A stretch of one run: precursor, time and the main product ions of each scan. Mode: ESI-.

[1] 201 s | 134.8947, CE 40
134.895 (100)  99.926 (4)  66.010 (1)

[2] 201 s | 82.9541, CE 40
82.954 (100)  66.959 (2)  55.019 (1)

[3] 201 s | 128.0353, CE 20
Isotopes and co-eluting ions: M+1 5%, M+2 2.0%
128.035 (100)  57.035 (1)

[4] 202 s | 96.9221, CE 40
78.959 (100)  96.922 (39)

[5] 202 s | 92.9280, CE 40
92.928 (100)  65.015 (7)  66.010 (4)

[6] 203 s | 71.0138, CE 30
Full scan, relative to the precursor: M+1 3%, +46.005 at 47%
71.014 (100)  57.365 (3)

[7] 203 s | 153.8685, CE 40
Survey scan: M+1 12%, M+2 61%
153.869 (100)  118.899 (1)  61.072 (1)

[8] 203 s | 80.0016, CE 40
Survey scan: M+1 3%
80.002 (100)  76.370 (2)

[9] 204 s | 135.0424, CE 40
99.926 (100)

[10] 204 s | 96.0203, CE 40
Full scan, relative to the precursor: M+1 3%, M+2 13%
96.020 (100)  67.297 (3)  69.010 (3)  75.260 (2)

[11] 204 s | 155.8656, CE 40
155.866 (100)  61.988 (45)  125.892 (14)  109.898 (8)  114.057 (6)

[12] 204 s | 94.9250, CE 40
94.925 (100)  76.970 (32)

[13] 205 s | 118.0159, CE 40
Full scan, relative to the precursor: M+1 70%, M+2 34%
118.016 (100)  90.010 (31)  100.926 (30)  74.025 (13)  66.010 (10)

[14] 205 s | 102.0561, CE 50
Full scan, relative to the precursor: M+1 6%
102.056 (100)  102.020 (6)

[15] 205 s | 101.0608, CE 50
101.061 (100)  59.014 (96)

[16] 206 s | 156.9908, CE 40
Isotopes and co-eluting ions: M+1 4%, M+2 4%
59.014 (100)

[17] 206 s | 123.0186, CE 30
79.958 (100)  97.036 (28)  61.569 (28)  84.600 (27)  75.350 (27)  63.677 (26)  102.631 (26)  59.014 (26)

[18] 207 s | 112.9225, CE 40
68.996 (100)  85.029 (19)  112.922 (14)  57.035 (8)

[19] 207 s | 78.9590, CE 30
78.959 (100)  56.953 (36)  51.222 (31)  51.205 (31)  64.203 (31)  59.119 (30)  67.021 (29)

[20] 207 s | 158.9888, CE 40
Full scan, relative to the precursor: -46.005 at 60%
59.014 (100)  61.018 (7)

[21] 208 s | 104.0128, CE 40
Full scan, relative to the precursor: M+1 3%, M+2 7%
104.013 (100)

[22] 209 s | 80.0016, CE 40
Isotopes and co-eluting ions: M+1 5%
80.002 (100)  51.220 (2)

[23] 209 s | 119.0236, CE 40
66.010 (100)  76.970 (61)  92.013 (32)  93.021 (30)  119.027 (14)  94.981 (11)  106.858 (8)

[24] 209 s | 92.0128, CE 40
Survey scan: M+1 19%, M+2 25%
66.010 (100)  65.015 (61)  51.968 (19)

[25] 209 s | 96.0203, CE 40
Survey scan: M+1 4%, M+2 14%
96.020 (100)  93.954 (8)

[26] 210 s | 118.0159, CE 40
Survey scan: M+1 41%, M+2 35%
118.016 (100)  90.010 (39)  74.025 (27)  74.031 (15)  83.956 (15)

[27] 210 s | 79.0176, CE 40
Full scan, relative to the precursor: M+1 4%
79.018 (100)  69.368 (12)

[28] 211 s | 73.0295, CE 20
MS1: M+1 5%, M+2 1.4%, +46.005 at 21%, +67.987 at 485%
59.130 (100)  56.738 (99)  71.040 (96)

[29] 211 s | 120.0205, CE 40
93.021 (100)  66.010 (13)

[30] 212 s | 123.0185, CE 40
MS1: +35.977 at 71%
123.019 (100)  74.047 (18)

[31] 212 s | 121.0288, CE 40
121.028 (100)  94.024 (57)  94.018 (39)  65.015 (32)

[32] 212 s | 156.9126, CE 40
59.014 (100)

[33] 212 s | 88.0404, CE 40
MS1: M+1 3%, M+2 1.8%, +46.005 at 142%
88.041 (100)

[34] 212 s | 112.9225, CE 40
68.996 (100)  112.923 (16)  85.029 (7)

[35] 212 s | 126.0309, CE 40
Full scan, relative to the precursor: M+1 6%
126.031 (100)  66.591 (20)  62.499 (19)

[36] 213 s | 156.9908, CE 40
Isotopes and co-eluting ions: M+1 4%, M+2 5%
59.014 (100)

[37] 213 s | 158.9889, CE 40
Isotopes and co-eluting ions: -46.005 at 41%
59.014 (100)  61.018 (6)

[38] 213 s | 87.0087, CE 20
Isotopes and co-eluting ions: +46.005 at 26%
87.009 (100)  87.045 (39)

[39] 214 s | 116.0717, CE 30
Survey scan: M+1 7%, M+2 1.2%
116.072 (100)  74.025 (4)

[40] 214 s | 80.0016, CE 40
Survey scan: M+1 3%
80.002 (100)  76.486 (2)  72.274 (2)

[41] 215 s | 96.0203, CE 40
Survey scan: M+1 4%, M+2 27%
96.020 (100)  74.775 (3)  71.638 (2)

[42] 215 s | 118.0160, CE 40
118.016 (100)  90.010 (38)  74.025 (30)  66.010 (6)  76.970 (5)

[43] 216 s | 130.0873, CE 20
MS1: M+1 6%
130.087 (100)  130.051 (4)  130.041 (3)  130.062 (2)

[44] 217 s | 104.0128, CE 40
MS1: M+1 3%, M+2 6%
104.013 (100)  66.162 (5)  74.025 (5)

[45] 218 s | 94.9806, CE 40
76.970 (100)  94.981 (57)

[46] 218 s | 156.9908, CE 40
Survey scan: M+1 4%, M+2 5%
59.014 (100)

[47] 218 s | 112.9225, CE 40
68.996 (100)  112.923 (12)  85.030 (8)

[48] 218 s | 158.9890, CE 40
59.014 (100)  116.929 (62)  114.949 (22)  99.926 (11)  114.920 (6)  61.018 (4)

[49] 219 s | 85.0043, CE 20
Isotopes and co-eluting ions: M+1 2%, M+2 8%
76.359 (100)

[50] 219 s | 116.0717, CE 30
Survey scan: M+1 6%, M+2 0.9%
116.072 (100)  98.025 (4)

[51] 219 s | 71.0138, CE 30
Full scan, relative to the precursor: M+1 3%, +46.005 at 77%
71.014 (100)  64.353 (9)

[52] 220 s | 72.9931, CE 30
72.993 (100)  58.840 (17)

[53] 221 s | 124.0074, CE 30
124.007 (100)  79.958 (31)  57.976 (11)

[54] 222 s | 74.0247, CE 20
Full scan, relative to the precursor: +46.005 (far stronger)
74.025 (100)

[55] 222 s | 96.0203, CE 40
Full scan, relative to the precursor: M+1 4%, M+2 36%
96.020 (100)  85.572 (2)

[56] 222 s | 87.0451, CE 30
87.045 (100)  66.460 (29)  59.582 (25)  60.044 (24)

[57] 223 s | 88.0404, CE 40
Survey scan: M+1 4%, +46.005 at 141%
88.040 (100)  54.088 (7)

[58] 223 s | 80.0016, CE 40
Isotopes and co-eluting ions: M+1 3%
80.002 (100)  79.957 (9)

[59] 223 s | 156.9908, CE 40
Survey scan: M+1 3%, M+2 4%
59.014 (100)

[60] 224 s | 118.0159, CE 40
118.016 (100)  74.025 (39)  90.010 (34)  100.926 (12)  66.010 (8)  61.988 (6)  51.041 (3)

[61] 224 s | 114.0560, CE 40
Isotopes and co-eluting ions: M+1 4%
114.056 (100)  65.241 (4)  55.100 (4)  56.996 (4)

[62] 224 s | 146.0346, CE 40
59.014 (100)  66.010 (14)  146.035 (10)  118.016 (4)

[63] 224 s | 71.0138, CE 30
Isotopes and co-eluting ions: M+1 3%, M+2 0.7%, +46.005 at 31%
71.014 (100)  55.580 (5)

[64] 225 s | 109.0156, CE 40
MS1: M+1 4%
109.016 (100)  66.010 (10)  65.160 (6)  67.249 (5)  53.346 (5)  70.424 (5)

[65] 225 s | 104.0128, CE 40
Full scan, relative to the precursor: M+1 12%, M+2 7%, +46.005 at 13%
104.013 (100)  75.009 (5)  59.932 (4)  50.804 (4)

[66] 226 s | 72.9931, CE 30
72.993 (100)  50.142 (12)

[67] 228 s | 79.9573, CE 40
79.957 (100)  80.001 (5)

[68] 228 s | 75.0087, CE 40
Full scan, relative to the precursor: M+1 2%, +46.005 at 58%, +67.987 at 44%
75.009 (100)  72.993 (5)

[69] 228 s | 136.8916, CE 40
136.892 (100)  99.926 (4)  93.035 (2)  93.046 (1)

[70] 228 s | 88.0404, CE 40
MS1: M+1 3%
88.040 (100)  88.063 (1)

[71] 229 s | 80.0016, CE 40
79.957 (100)  80.002 (10)

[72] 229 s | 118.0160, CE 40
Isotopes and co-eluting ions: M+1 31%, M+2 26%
118.016 (100)  90.010 (35)  100.926 (12)  74.025 (11)  66.010 (6)  99.926 (4)

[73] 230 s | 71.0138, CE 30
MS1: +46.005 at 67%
71.014 (100)  52.499 (7)

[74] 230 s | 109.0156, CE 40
109.016 (100)  66.010 (10)  88.464 (8)  85.855 (6)

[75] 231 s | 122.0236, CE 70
79.957 (100)  81.953 (91)  67.018 (13)

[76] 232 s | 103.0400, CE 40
59.014 (100)  103.041 (10)

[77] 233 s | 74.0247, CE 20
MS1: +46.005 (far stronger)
74.025 (100)  52.372 (5)  71.034 (4)

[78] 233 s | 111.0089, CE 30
111.010 (100)  83.014 (78)

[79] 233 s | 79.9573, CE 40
79.958 (100)  55.212 (1)  70.686 (1)

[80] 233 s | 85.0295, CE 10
85.029 (100)  57.994 (19)

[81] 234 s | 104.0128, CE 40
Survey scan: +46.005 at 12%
104.013 (100)  65.531 (5)  66.353 (5)  58.258 (5)

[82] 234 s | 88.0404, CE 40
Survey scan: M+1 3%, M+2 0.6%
88.040 (100)  88.062 (1)

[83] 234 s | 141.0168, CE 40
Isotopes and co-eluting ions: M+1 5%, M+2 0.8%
59.014 (100)  61.018 (98)  60.017 (13)

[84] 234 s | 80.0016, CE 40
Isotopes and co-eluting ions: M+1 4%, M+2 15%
80.002 (100)  79.957 (76)

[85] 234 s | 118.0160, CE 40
74.025 (100)  118.016 (17)  90.010 (5)  72.009 (5)

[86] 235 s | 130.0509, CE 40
88.040 (100)  130.051 (7)

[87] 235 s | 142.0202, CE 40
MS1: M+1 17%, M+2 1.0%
61.988 (100)  60.017 (12)  59.014 (11)  62.022 (11)  61.018 (10)  117.021 (5)

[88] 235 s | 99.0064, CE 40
59.014 (100)

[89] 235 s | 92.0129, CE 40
66.010 (100)  65.015 (85)

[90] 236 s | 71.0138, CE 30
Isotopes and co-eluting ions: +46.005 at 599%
71.014 (100)  50.074 (32)

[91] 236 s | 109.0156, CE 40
109.016 (100)  66.010 (10)  51.598 (7)  61.539 (6)  83.395 (6)  51.567 (6)

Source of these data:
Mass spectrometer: Thermo Orbitrap Exploris 120
Preparation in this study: Colon (25 mg) homogenised in cold 80% methanol, dried, reconstituted; HILIC ( Premier ZHILIC) on Orbitrap Exploris 120, negative ESI, m/z 70-1050, pooled QC runs.
Run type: pooled QC
Run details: material: Colon; chromatography: HILIC; Premier ZHILIC column (2.1 × 100 mm, 1.7 μm)
Study: In Vivo Metabolic Flux Analysis of Glycolysis and the Pentose Phosphate Pathway Using U-¹³C-Glucose Stable Isotope Tracing
Accession: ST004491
